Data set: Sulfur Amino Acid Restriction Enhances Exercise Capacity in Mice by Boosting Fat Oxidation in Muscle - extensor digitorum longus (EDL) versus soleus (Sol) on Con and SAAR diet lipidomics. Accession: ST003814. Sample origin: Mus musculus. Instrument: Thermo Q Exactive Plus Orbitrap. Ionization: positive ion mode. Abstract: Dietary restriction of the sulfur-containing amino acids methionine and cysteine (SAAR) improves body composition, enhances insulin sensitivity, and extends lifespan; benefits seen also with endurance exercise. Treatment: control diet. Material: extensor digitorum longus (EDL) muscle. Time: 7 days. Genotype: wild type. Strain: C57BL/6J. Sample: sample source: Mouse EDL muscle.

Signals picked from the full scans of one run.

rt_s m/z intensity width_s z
929 633.528 2.3e5 31 -
931 639.640 2.1e6 8 1
931 716.558 1.7e6 11 1
931 285.242 1.4e6 11 1
931 530.530 1.0e6 10 1
931 667.672 8.7e5 8 1
931 541.483 6.5e5 10 1
931 655.635 6.4e5 8 1
931 282.279 5.1e5 14 -
931 478.389 5.0e5 17 1
931 711.660 4.9e5 8 1
931 714.557 4.7e5 8 1
931 738.585 4.6e5 8 1
931 640.587 4.4e5 10 -
931 563.228 4.2e5 8 1
931 611.608 3.5e5 8 -
931 782.650 3.4e5 15 -
931 648.604 3.3e5 8 1
931 486.394 2.7e5 7 -
931 618.512 2.6e5 15 -
931 566.980 2.4e5 7 -
931 725.676 2.3e5 6 -
931 446.399 2.2e5 7 -
932 657.593 1.8e6 42 1
932 746.605 1.7e6 12 1
932 658.625 1.5e6 7 1
932 967.721 1.0e6 12 1
932 490.389 6.8e5 31 1
932 734.614 5.5e5 10 1
932 464.373 5.0e5 14 1
932 744.698 4.4e5 21 1
932 874.310 4.3e5 8 1
932 258.279 3.1e5 29 -
932 496.508 3.0e5 15 -
932 463.378 2.9e5 6 -
932 265.252 2.5e5 51 -
932 686.655 2.4e5 6 -
932 782.772 2.3e5 18 -
932 767.677 2.2e5 15 -
933 746.677 1.6e6 14 1
933 758.713 1.6e6 22 1
933 784.728 1.4e6 14 1
933 641.598 1.4e6 8 1
933 802.740 1.4e6 22 1
933 759.672 1.3e6 35 1
933 358.201 1.3e6 39 1
933 730.681 8.8e5 28 -
933 728.702 7.8e5 7 1
933 818.734 7.5e5 24 -
933 479.482 6.8e5 15 1
933 658.541 6.2e5 11 1
933 714.686 5.2e5 7 1
933 740.703 5.1e5 6 -
933 783.672 5.0e5 14 -
933 758.650 4.1e5 8 1
933 432.347 3.9e5 7 -
933 697.365 3.7e5 24 -
933 537.879 3.7e5 36 -
933 752.760 3.2e5 24 -
933 790.702 3.2e5 32 1
933 597.936 2.9e5 35 -
933 742.719 2.8e5 7 -
933 596.524 2.8e5 12 -
933 798.691 2.5e5 22 -
933 725.396 2.4e5 39 -
933 760.693 2.2e5 21 -
935 800.556 1.9e6 10 1
935 786.745 8.3e5 21 -
935 639.496 3.8e5 6 -
935 708.577 3.5e5 18 -
935 337.273 2.7e5 10 -
935 743.722 2.3e5 6 -
935 888.647 2.3e5 6 -
935 783.774 2.2e5 28 -
935 918.738 2.2e5 7 -
936 830.647 8.1e5 6 1
936 376.211 6.2e5 39 1
936 946.770 6.1e5 11 1
936 939.769 6.0e5 10 1
936 818.567 5.6e5 11 1
936 617.513 3.7e5 8 -
936 822.538 3.0e5 6 -
936 769.718 2.4e5 7 -
937 515.413 1.4e6 7 1
937 840.647 1.1e6 18 1
937 864.645 1.1e6 15 1
937 711.520 5.3e5 17 -
937 814.535 3.9e5 14 -
937 550.491 3.8e5 4 -
937 786.520 2.8e5 19 -
937 836.543 2.8e5 24 -
939 772.584 1.9e6 12 1
939 795.551 1.1e6 15 -
939 784.581 7.8e5 10 -
939 589.480 5.6e5 10 -
939 842.566 5.5e5 6 -
939 790.536 5.4e5 7 -
939 824.585 3.9e5 17 -
939 865.629 3.2e5 7 -
939 804.589 3.2e5 7 -
939 872.717 2.4e5 11 -
940 551.302 1.2e6 12 -
940 607.367 1.2e6 10 -
940 800.536 1.0e6 17 1
940 836.593 1.0e6 19 1
940 496.234 6.2e5 14 1
940 850.608 5.7e5 25 -
940 633.401 5.2e5 12 -
940 789.531 5.1e5 18 -
940 825.683 3.9e5 10 -
942 790.573 2.0e6 15 1
942 778.552 1.9e6 15 1
942 387.135 1.5e6 11 1
942 363.171 1.3e6 11 1
942 694.494 1.2e6 18 1
942 549.487 1.1e6 15 -
942 772.620 8.6e5 11 1
942 749.901 8.0e5 15 1
942 850.675 6.8e5 17 -
942 892.694 6.0e5 18 -
942 701.409 5.9e5 18 -
942 763.898 5.8e5 10 1
942 311.104 5.8e5 8 -
942 817.563 5.2e5 15 -
942 667.446 4.3e5 8 -
942 648.426 4.1e5 12 -
942 818.583 3.4e5 18 -
942 752.225 3.1e5 17 -
942 807.623 2.2e5 14 -
943 555.323 2.2e6 10 1
943 663.993 2.0e6 18 1
943 443.197 1.5e6 11 1
943 774.635 1.3e6 11 1
943 552.309 1.2e6 6 -
943 611.385 6.8e5 8 1
943 663.656 4.7e5 12 -
943 864.626 4.5e5 11 -
943 761.500 4.5e5 8 -
943 665.092 4.1e5 11 -
944 794.546 1.8e6 17 -
944 809.650 1.8e6 11 1
944 608.377 1.0e6 8 1
944 738.522 7.9e5 14 1
944 805.572 7.8e5 18 -
944 893.697 6.4e5 10 -
944 920.725 5.7e5 19 1
944 679.573 5.4e5 6 3
944 661.819 3.6e5 11 -
946 849.670 2.1e6 18 -
946 823.581 1.5e6 19 -
946 749.537 1.0e6 17 -
946 751.210 6.5e5 15 1
946 806.620 5.0e5 17 -
946 681.045 5.0e5 4 -
946 765.243 3.9e5 11 -
946 739.572 2.7e5 10 -
946 684.576 2.6e5 13 -
946 664.257 2.4e5 11 -
947 662.915 1.9e6 7 -
947 552.302 7.5e5 14 -
947 751.220 6.3e5 17 -
947 794.584 6.3e5 12 -
947 749.908 5.1e5 8 -
947 767.555 4.0e5 17 -
947 798.600 3.4e5 17 -
947 787.553 3.3e5 18 -
947 283.175 3.0e5 18 -
947 702.413 3.0e5 17 -
947 737.186 2.4e5 15 -
949 804.568 1.2e6 18 -
949 790.553 7.4e5 19 1
949 939.848 6.5e5 7 -
949 790.536 4.3e5 17 -
949 735.905 2.6e5 17 -
950 658.597 7.6e5 108 -
950 523.435 5.9e5 10 -
950 822.599 5.5e5 8 -
950 620.597 3.5e5 8 -
950 851.612 2.6e5 15 -
950 482.405 2.4e5 109 -
950 814.424 2.4e5 8 -
951 790.631 2.2e6 10 1
951 822.641 1.8e6 13 1
951 964.780 8.3e5 15 1
951 311.258 5.2e5 22 -
951 310.310 4.4e5 14 -
951 454.367 4.1e5 10 -
951 638.608 3.2e5 13 -
951 935.737 2.7e5 29 -
951 495.226 2.5e5 7 -
951 812.943 2.2e5 6 -
953 562.555 1.2e6 11 1
953 667.613 7.4e5 84 -
953 282.279 5.3e5 18 -
953 642.517 5.1e5 10 -
953 809.668 4.8e5 13 -
953 918.738 4.6e5 11 1
953 589.555 3.5e5 10 -
953 718.646 2.9e5 17 -
953 684.639 2.6e5 21 -
953 842.628 2.6e5 6 -
953 385.273 2.3e5 13 -
954 740.619 9.0e5 10 -
954 686.571 5.5e5 6 -
954 702.320 4.9e5 14 1
954 714.659 3.3e5 116 -
954 495.440 2.8e5 10 -
954 518.529 2.5e5 4 -
954 539.446 2.2e5 8 -
954 679.469 2.2e5 6 -
956 568.566 9.3e5 10 1
956 624.519 7.8e5 13 1
956 828.649 7.4e5 13 1
956 572.525 6.4e5 13 1
956 638.656 6.0e5 13 -
956 666.600 4.5e5 15 -
956 827.618 4.5e5 10 1
957 575.503 2.0e6 11 1
957 337.273 1.3e6 14 1
957 710.592 1.1e6 31 1
957 652.672 1.0e6 13 1
957 985.881 7.9e5 201 -
957 849.599 7.5e5 10 -
957 638.572 7.1e5 8 1
957 944.754 6.4e5 18 1
957 593.514 5.4e5 14 1
957 666.686 4.9e5 14 1
957 934.734 4.0e5 25 -
957 493.498 3.6e5 20 1
957 866.663 3.6e5 11 -
957 537.488 2.8e5 10 -
957 926.724 2.3e5 6 -
957 965.863 2.2e5 13 1
958 669.334 1.8e6 197 -
958 692.618 1.2e6 8 1
958 848.655 7.0e5 10 1
958 802.571 5.3e5 10 1
958 664.670 4.9e5 10 1
958 741.622 4.0e5 11 -
958 430.375 4.0e5 24 -
958 537.879 3.9e5 101 -
958 639.495 3.5e5 8 -
958 792.589 2.5e5 11 -
960 677.469 7.0e5 10 1
960 480.514 6.6e5 10 1
960 839.699 6.2e5 10 1
960 766.634 4.9e5 7 1
960 838.629 4.8e5 13 1
960 779.443 4.3e5 17 -
960 811.666 3.9e5 6 -
960 748.585 3.3e5 10 -
960 910.734 2.4e5 29 1
960 465.264 2.3e5 20 -
961 806.647 1.9e6 8 1
961 689.511 9.2e5 8 1
961 782.605 5.7e5 7 -
961 507.441 5.0e5 8 1
961 479.482 2.8e5 17 -
961 538.539 2.7e5 192 -
963 803.678 2.0e6 4 1
963 598.540 1.0e6 13 1
963 766.654 6.6e5 10 1
963 670.337 5.4e5 169 -
963 833.709 4.9e5 13 1
963 874.670 3.5e5 7 -
963 515.338 3.2e5 15 -
963 762.623 3.0e5 13 1
963 740.705 2.5e5 76 -
963 735.574 2.4e5 22 -
963 667.529 2.4e5 6 -
964 665.511 1.1e6 11 1
964 826.571 9.3e5 13 1
964 339.289 8.8e5 22 -
964 824.656 8.2e5 8 1
964 643.530 6.0e5 10 1
964 742.634 5.8e5 10 1
964 837.681 4.8e5 8 -
964 640.624 3.8e5 8 -
964 688.587 3.6e5 7 1
964 734.738 3.3e5 13 1
965 641.511 1.7e6 11 1
965 792.670 1.6e6 10 1
965 842.662 1.4e6 21 1
965 760.675 8.8e5 125 -
965 718.634 8.2e5 11 1
965 664.587 6.0e5 10 -
965 743.677 5.3e5 53 1
965 501.430 4.9e5 8 -
965 445.367 3.0e5 24 -
965 630.618 2.6e5 8 -
965 644.598 2.5e5 8 -
967 649.661 2.0e6 13 1
967 823.665 1.3e6 11 1
967 650.536 9.1e5 17 1
967 736.765 7.6e5 11 1
967 601.519 7.2e5 14 1
967 722.750 3.6e5 10 1
967 846.729 3.2e5 77 -
967 564.498 2.9e5 7 -
967 750.781 2.8e5 10 1
968 774.600 1.4e6 11 1
968 429.372 1.2e6 24 -
968 756.590 9.6e5 18 1
968 619.529 5.7e5 14 1
968 523.436 4.8e5 8 -
970 827.699 1.4e6 11 1
970 939.849 1.3e6 13 1
970 830.605 7.5e5 8 1
970 628.493 2.3e5 6 -
971 836.657 1.9e6 10 1
971 796.665 1.4e6 10 1
971 664.696 1.0e6 10 1
971 947.911 1.0e6 11 1
971 647.670 3.3e5 11 -
971 947.774 2.2e5 27 -
972 552.571 7.4e5 14 1
972 710.571 3.2e5 10 -
972 637.624 3.0e5 83 1
972 691.527 2.8e5 10 -
974 806.603 1.7e6 20 1
974 727.682 5.4e5 10 1
974 782.606 5.1e5 17 -
974 700.607 3.6e5 38 -
974 728.702 2.5e5 35 -
974 734.774 2.2e5 10 -
975 742.718 1.9e6 14 1
975 786.682 1.7e6 10 1
975 770.749 1.6e6 13 1
975 576.572 1.4e6 10 1
975 768.733 1.3e6 11 1
975 520.472 9.6e5 10 1
975 714.686 6.9e5 13 1
975 656.619 6.4e5 10 1
975 742.588 5.6e5 11 1
975 698.255 4.8e5 8 1
975 906.849 4.2e5 10 1
975 691.610 3.1e5 11 -
975 672.556 3.0e5 8 -
975 828.588 2.7e5 10 -
975 628.587 2.7e5 7 -
975 636.665 2.2e5 14 -
977 642.603 8.0e5 11 1
977 600.519 6.3e5 10 -
977 808.663 5.3e5 11 1
977 624.556 5.1e5 14 1
977 607.470 5.1e5 8 1
977 800.616 4.6e5 13 1
977 788.639 4.2e5 11 1
977 691.485 3.1e5 10 -
977 728.572 2.9e5 7 -
977 630.547 2.8e5 8 -
978 868.679 6.1e5 13 1
978 597.428 2.9e5 7 -
978 399.177 2.8e5 17 -
978 441.224 2.6e5 17 -
978 285.242 2.4e5 14 -
978 572.448 2.3e5 31 -
978 984.906 2.2e5 8 1
979 593.467 1.4e6 10 1
979 813.701 7.2e5 10 -
979 507.513 6.5e5 15 1
979 756.635 5.1e5 11 1
979 386.341 4.8e5 13 1
979 834.680 4.8e5 8 1
979 965.864 3.3e5 18 1
979 808.621 3.2e5 41 1
979 508.415 2.5e5 7 -
979 814.535 2.2e5 77 -
981 738.624 5.7e5 11 1
981 936.750 4.8e5 32 1
981 776.653 4.2e5 11 1
981 524.540 3.8e5 22 1
981 892.723 3.2e5 28 1
981 680.572 3.0e5 7 -
981 831.711 2.2e5 6 1
982 486.394 1.3e6 8 1
982 820.663 1.1e6 8 1
982 830.663 4.4e5 11 1
982 780.670 3.7e5 10 1
982 804.704 3.5e5 8 -
982 739.703 3.3e5 88 -
982 848.615 3.3e5 7 1
982 491.409 2.9e5 11 -
982 547.472 2.6e5 13 -
984 640.587 1.9e6 10 1
984 676.551 1.1e6 10 1
984 682.635 4.9e5 8 1
984 735.437 4.7e5 11 -
984 633.485 3.6e5 8 -
984 822.682 3.1e5 27 1
984 761.678 2.7e5 53 -
984 932.865 2.4e5 10 -
984 932.718 2.2e5 14 -
985 832.240 2.1e6 10 1
985 824.698 4.0e5 13 1
985 874.632 2.8e5 7 -
985 654.567 2.2e5 7 -
986 785.732 9.7e5 94 -
986 490.389 8.9e5 66 1
986 620.597 8.7e5 14 1
